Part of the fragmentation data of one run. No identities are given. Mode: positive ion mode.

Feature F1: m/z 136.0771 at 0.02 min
       MZ Abundance
   58.995      0.06
   67.256      0.04
   90.593      0.11
   90.987      0.07
   91.049      1.00
   91.277      0.10

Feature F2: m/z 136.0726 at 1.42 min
       MZ Abundance
   80.999      0.13
   91.049      1.00
   91.120      0.13
   92.053      0.29
   92.896      0.05
  120.051      0.38

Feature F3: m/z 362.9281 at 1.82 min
       MZ Abundance
   90.974      0.35
  279.051      0.18
  283.112      0.19
  294.937      1.00
  297.134      0.39
  298.148      0.16
  322.107      0.28
  339.064      0.21
  343.151      0.25
  361.244      0.30

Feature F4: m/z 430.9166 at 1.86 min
       MZ Abundance
   90.971      0.62
  294.943      1.00
  296.869      0.25
  296.995      0.22
  297.275      0.34
  311.285      0.19
  316.112      0.17
  337.979      0.20
  362.928      0.29
  389.244      0.25

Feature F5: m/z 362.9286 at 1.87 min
       MZ Abundance
   90.969      0.65
  158.967      0.28
  283.043      0.26
  290.092      0.13
  294.040      0.21
  294.932      1.00
  295.170      0.22
  330.121      0.23
  353.870      0.15
  360.035      0.11

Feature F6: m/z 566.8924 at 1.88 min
       MZ Abundance
   90.966      0.08
  288.937      0.06
  294.939      0.47
  295.992      0.04
  297.241      0.04
  362.925      1.00
  365.084      0.05
  430.916      0.24
  436.886      0.05
  498.926      0.05

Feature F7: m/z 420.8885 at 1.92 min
       MZ Abundance
  171.910      0.25
  274.855      0.28
  277.143      0.29
  283.065      0.28
  284.913      0.36
  307.074      0.27
  365.110      1.00
  365.240      0.39
  401.127      0.26
  419.276      0.29

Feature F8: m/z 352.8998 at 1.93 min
       MZ Abundance
  260.020      0.25
  270.104      0.30
  281.275      0.26
  291.087      0.26
  293.219      0.24
  294.151      0.27
  307.204      0.28
  309.291      0.38
  329.324      1.00
  351.086      0.23

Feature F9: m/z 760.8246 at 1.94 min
       MZ Abundance
  365.102      1.00
  367.910      0.30
  372.739      0.36
  378.742      0.30
  408.027      0.30
  433.946      0.35
  492.668      0.41
  546.616      0.63
  558.947      0.30
  604.551      0.29

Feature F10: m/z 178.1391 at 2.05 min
       MZ Abundance
   93.049      0.28
   97.073      0.22
  105.048      0.28
  106.059      0.24
  107.060      0.30
  108.079      0.45
  109.074      0.21
  121.073      0.49
  135.090      0.26
  178.139      1.00

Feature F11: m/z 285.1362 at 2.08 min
       MZ Abundance
   94.035      0.40
   96.050      0.18
  106.038      0.14
  108.044      0.49
  110.067      0.30
  119.031      0.14
  123.066      0.58
  133.052      0.30
  150.078      1.00
  285.133      0.95

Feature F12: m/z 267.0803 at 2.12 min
       MZ Abundance
  107.044      0.26
  108.045      0.31
  110.025      0.28
  119.039      0.19
  122.073      0.29
  123.076      0.33
  134.064      0.18
  136.060      1.00
  150.073      0.22
  265.117      0.25

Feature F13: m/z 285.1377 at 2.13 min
       MZ Abundance
   94.034      1.00
   96.048      0.26
  106.037      0.28
  108.041      0.78
  110.065      0.37
  123.065      0.60
  124.073      0.17
  133.049      0.22
  135.057      0.23
  150.078      1.00

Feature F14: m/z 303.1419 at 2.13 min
       MZ Abundance
   96.045      0.33
  108.051      0.33
  110.031      1.00
  122.046      0.39
  123.081      0.51
  134.059      0.34
  136.060      0.52
  137.036      0.40
  277.108      0.35
  301.118      0.59

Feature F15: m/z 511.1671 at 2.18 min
       MZ Abundance
  136.061      0.09
  265.107      0.07
  267.077      1.00
  268.088      0.46
  269.092      0.14
  273.069      0.08
  274.097      0.06
  295.111      0.06
  347.127      0.06
  509.446      0.06

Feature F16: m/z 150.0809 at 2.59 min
       MZ Abundance
   94.037      0.88
   96.055      0.16
  104.033      0.15
  106.023      0.10
  108.038      1.00
  119.037      0.11
  122.053      0.13
  123.068      0.27
  135.054      0.10
  135.122      0.09

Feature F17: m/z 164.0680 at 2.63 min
       MZ Abundance
   92.027      0.30
   94.033      0.69
   96.049      0.44
  100.065      1.00
  110.032      0.97
  118.034      0.47
  119.044      0.83
  120.044      0.34
  121.043      0.49
  146.068      0.40

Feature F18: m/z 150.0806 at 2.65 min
       MZ Abundance
   94.039      0.33
   95.035      0.17
   96.048      0.43
  104.032      0.09
  106.035      0.14
  108.044      0.91
  109.040      0.34
  121.054      0.13
  123.066      0.32
  150.078      1.00

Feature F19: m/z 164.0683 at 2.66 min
       MZ Abundance
   93.051      0.13
   94.056      0.29
  100.074      1.00
  118.037      0.22
  119.033      0.26
  122.065      0.14
  123.101      0.24
  137.025      0.14
  146.045      0.14
  147.020      0.14

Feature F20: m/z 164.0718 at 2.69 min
       MZ Abundance
   95.010      0.36
   95.060      0.59
  100.075      0.49
  105.069      1.00
  107.046      0.49
  120.056      0.33
  121.088      0.29
  124.063      0.31
  128.071      0.41
  133.079      0.29

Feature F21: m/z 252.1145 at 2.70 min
       MZ Abundance
   92.033      0.05
   94.039      0.21
  109.043      0.14
  110.039      0.26
  117.047      0.08
  119.030      0.64
  135.044      0.10
  136.060      1.00
  137.047      0.56
  138.054      0.12

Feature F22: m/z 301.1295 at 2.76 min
       MZ Abundance
   95.051      0.08
  107.052      0.13
  110.070      0.15
  111.067      0.06
  124.076      0.15
  167.155      0.05
  273.128      0.21
  274.153      0.07
  284.092      0.07
  301.130      1.00

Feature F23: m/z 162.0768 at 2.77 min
       MZ Abundance
   91.020      0.43
   96.034      0.34
   97.065      0.29
  100.015      0.30
  100.070      1.00
  105.066      0.81
  110.051      0.48
  117.050      0.34
  121.057      0.29
  131.066      0.34

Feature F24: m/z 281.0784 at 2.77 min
       MZ Abundance
   91.045      0.35
  105.022      0.40
  109.055      0.35
  110.030      1.00
  124.066      0.48
  127.053      0.41
  128.039      0.34
  153.044      0.38
  155.085      0.40
  156.083      0.36

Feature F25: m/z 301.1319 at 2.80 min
       MZ Abundance
   91.046      0.04
   93.036      0.03
  107.049      0.04
  110.070      0.13
  119.046      0.03
  124.075      0.02
  273.143      0.10
  274.137      0.05
  284.106      0.05
  301.131      1.00

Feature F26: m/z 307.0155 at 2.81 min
       MZ Abundance
   96.046      0.14
  102.053      0.13
  110.045      0.25
  121.025      0.22
  123.084      0.12
  263.991      0.21
  281.008      0.26
  284.056      0.12
  305.080      0.13
  307.014      1.00

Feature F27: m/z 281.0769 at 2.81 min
       MZ Abundance
  100.074      0.15
  105.053      0.19
  106.032      0.14
  108.039      0.17
  127.059      0.25
  133.045      0.52
  137.026      0.16
  155.083      0.33
  261.876      0.15
  281.075      1.00

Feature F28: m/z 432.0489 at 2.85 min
       MZ Abundance
  282.021      0.02
  305.020      0.10
  306.011      0.04
  306.712      0.01
  307.009      1.00
  308.012      0.14
  309.007      0.01
  324.031      0.02
  348.044      0.12
  349.046      0.04

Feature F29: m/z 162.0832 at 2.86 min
       MZ Abundance
   94.050      0.44
  102.049      1.00
  104.062      0.28
  105.065      0.65
  108.073      0.38
  120.044      0.33
  121.058      0.42
  122.061      0.22
  131.062      0.32
  137.051      0.19

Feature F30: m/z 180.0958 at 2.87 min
       MZ Abundance
   96.046      0.20
   99.048      0.23
  109.038      0.30
  110.030      1.00
  111.115      0.18
  111.988      0.20
  120.066      0.17
  122.059      0.79
  123.064      0.16
  135.033      0.18

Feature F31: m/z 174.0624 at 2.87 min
       MZ Abundance
   91.044      0.26
   98.048      0.32
  102.041      1.00
  103.045      0.34
  104.050      0.31
  117.048      0.27
  119.050      0.27
  128.043      0.32
  129.049      0.31
  130.061      0.33

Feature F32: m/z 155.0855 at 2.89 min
       MZ Abundance
   93.051      0.54
   99.087      1.00
  100.957      0.26
  108.063      0.29
  127.083      0.93
  131.869      0.12
  136.097      0.44
  149.126      0.10

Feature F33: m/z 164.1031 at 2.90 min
       MZ Abundance
   92.017      0.51
   94.038      0.89
   95.046      0.72
  102.068      0.43
  105.076      0.38
  108.052      0.50
  116.056      0.34
  120.049      0.74
  121.049      1.00
  122.053      0.87

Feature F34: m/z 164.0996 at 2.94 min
       MZ Abundance
   93.027      0.38
   94.036      0.68
  105.064      0.49
  106.040      0.28
  107.049      0.36
  108.045      0.54
  119.035      0.41
  120.038      0.59
  121.049      1.00
  122.061      0.25

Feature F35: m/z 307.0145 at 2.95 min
       MZ Abundance
   98.056      0.45
   99.086      0.47
  111.048      0.36
  120.040      0.20
  121.046      0.21
  127.082      0.62
  155.080      1.00
  266.028      0.25
  277.131      0.21
  282.029      0.34

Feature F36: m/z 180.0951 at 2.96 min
       MZ Abundance
   94.043      0.09
  106.066      0.11
  107.057      0.12
  108.039      0.15
  110.031      1.00
  118.054      0.10
  120.043      0.09
  121.053      0.07
  122.052      0.09
  137.090      0.08

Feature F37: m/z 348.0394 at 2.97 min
       MZ Abundance
   97.021      0.15
  108.045      0.16
  262.001      0.15
  264.012      0.23
  305.009      0.26
  307.006      1.00
  308.993      0.13
  325.025      0.19
  338.023      0.16
  348.037      0.61

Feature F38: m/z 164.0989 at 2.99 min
       MZ Abundance
   93.026      0.31
   94.033      0.56
  107.029      0.43
  108.042      0.57
  119.030      0.21
  120.041      0.99
  121.048      1.00
  122.051      0.39
  123.064      0.28
  149.069      0.16

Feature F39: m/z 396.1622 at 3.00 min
       MZ Abundance
  110.023      0.49
  127.047      0.54
  269.075      0.18
  291.042      1.00
  292.047      0.19
  307.037      0.22
  309.041      0.74
  310.045      0.35
  324.001      0.18
  332.068      0.44

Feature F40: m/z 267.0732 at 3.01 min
       MZ Abundance
   95.064      0.32
   96.077      0.41
  109.948      0.37
  110.072      1.00
  120.046      0.32
  155.991      0.43
  162.110      0.37
  222.155      0.40
  258.011      0.35
  263.025      0.34

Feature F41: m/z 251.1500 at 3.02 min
       MZ Abundance
  109.036      0.20
  110.022      0.61
  127.049      1.00

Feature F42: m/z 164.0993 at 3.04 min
       MZ Abundance
   94.030      0.34
   96.048      0.14
  107.033      0.23
  108.039      0.31
  119.034      0.26
  120.040      0.67
  121.047      1.00
  122.057      0.23
  123.063      0.27
  149.069      0.16

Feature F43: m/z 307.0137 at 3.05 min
       MZ Abundance
   98.053      0.13
   99.091      0.29
  115.940      0.05
  127.087      0.61
  138.048      0.05
  145.983      0.08
  155.083      1.00
  282.017      0.05
  305.014      0.07
  307.014      0.30

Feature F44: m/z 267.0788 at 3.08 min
       MZ Abundance
   94.028      0.21
   97.023      0.22
  105.083      0.36
  111.051      0.21
  115.053      0.22
  119.044      0.17
  134.113      0.18
  136.059      0.24
  223.156      0.21
  267.080      1.00

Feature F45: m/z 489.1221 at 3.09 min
       MZ Abundance
  291.039      0.08
  319.071      0.08
  335.049      0.24
  353.058      1.00
  354.060      0.15
  355.071      0.10
  358.068      0.11
  376.068      0.26
  377.088      0.13
  381.078      0.15

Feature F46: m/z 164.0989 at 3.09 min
       MZ Abundance
   93.027      0.27
   94.034      0.44
   95.046      0.10
  108.046      0.28
  119.034      0.32
  120.040      0.71
  121.048      1.00
  122.060      0.17
  123.064      0.18
  149.064      0.12

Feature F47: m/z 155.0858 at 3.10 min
       MZ Abundance
   85.033      0.21
   88.874      0.11
   95.051      0.22
   98.049      0.30
   99.083      0.60
  100.096      0.15
  110.063      0.20
  112.046      0.14
  115.074      0.19
  127.086      1.00

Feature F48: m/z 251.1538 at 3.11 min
       MZ Abundance
   93.037      0.17
   94.049      0.09
  107.041      0.05
  109.036      0.33
  110.021      0.65
  110.064      0.61
  111.070      0.05
  123.055      0.06
  127.048      1.00
  251.157      0.09

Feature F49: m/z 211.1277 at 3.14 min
       MZ Abundance
   94.059      0.49
   98.052      0.56
  104.048      0.23
  106.061      1.00
  107.059      0.52
  115.046      0.44
  134.056      0.89
  138.122      0.23
  140.075      0.37
  152.069      0.31

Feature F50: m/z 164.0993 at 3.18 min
       MZ Abundance
   93.027      0.25
   94.035      0.48
  107.034      0.20
  108.044      0.40
  119.030      0.21
  120.042      0.81
  121.050      1.00
  122.055      0.32
  123.063      0.21
  149.068      0.08

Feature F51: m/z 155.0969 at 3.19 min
       MZ Abundance
   93.037      0.28
   97.060      0.26
   99.088      1.00
  100.089      0.22
  107.046      0.22
  112.046      0.22
  112.102      0.14
  127.076      0.23
  128.092      0.31
  138.092      0.26

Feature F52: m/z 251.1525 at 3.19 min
       MZ Abundance
   91.054      0.05
   93.038      0.32
   94.040      0.06
   95.057      0.05
  107.043      0.09
  110.067      1.00
  111.062      0.06
  121.034      0.03
  122.060      0.07
  127.038      0.04

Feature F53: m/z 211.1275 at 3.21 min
       MZ Abundance
   93.047      0.32
   94.057      0.96
   98.061      0.29
  106.074      0.55
  107.078      0.53
  108.041      0.34
  115.057      0.26
  124.094      0.48
  134.060      1.00
  152.064      0.43

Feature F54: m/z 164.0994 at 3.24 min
       MZ Abundance
   93.028      0.20
   94.032      0.40
  107.035      0.19
  108.044      0.29
  119.032      0.37
  120.042      0.70
  121.049      1.00
  122.057      0.22
  123.066      0.25
  149.067      0.18

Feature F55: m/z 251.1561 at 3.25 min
       MZ Abundance
   93.039      0.17
   94.041      0.05
   95.054      0.06
  107.049      0.05
  109.073      0.03
  110.070      1.00
  111.075      0.10
  178.136      0.03
  223.146      0.03
  251.155      0.14

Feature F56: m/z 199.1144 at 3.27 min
       MZ Abundance
   91.063      0.26
   95.053      0.24
   98.048      0.71
  107.058      0.24
  109.073      0.31
  112.037      0.26
  125.059      0.26
  130.059      1.00
  142.082      0.26
  154.105      0.24

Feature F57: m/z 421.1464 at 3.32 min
       MZ Abundance
  129.011      0.21
  160.048      0.20
  267.087      0.35
  287.042      1.00
  291.235      0.20
  305.052      0.20
  307.142      0.40
  315.041      0.18
  328.092      0.24
  361.208      0.21

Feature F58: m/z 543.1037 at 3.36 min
       MZ Abundance
  125.070      0.45
  267.081      0.55
  287.130      0.66
  297.086      1.00
  299.125      0.56
  301.076      0.47
  313.029      0.51
  317.100      0.51
  432.125      0.59
  433.122      0.60

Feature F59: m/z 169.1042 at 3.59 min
       MZ Abundance
   95.019      0.13
   96.074      0.29
   96.948      0.06
   98.056      1.00
   99.053      0.12
  109.054      0.11
  112.073      0.14
  113.031      0.13
  115.051      0.09
  125.110      0.12

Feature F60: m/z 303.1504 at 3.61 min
       MZ Abundance
   95.043      0.76
  107.056      0.70
  122.070      0.97
  123.079      1.00
  165.078      0.84
  171.034      0.79
  283.108      0.87
  285.071      0.76
  286.104      0.62
  288.119      0.62

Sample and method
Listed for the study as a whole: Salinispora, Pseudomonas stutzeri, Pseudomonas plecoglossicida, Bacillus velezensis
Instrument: micrOTOF-Q II
Preparation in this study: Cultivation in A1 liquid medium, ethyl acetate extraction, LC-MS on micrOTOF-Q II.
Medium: A1 liquid medium
Extract: ethyl acetate
Material: culture extract
Dataset: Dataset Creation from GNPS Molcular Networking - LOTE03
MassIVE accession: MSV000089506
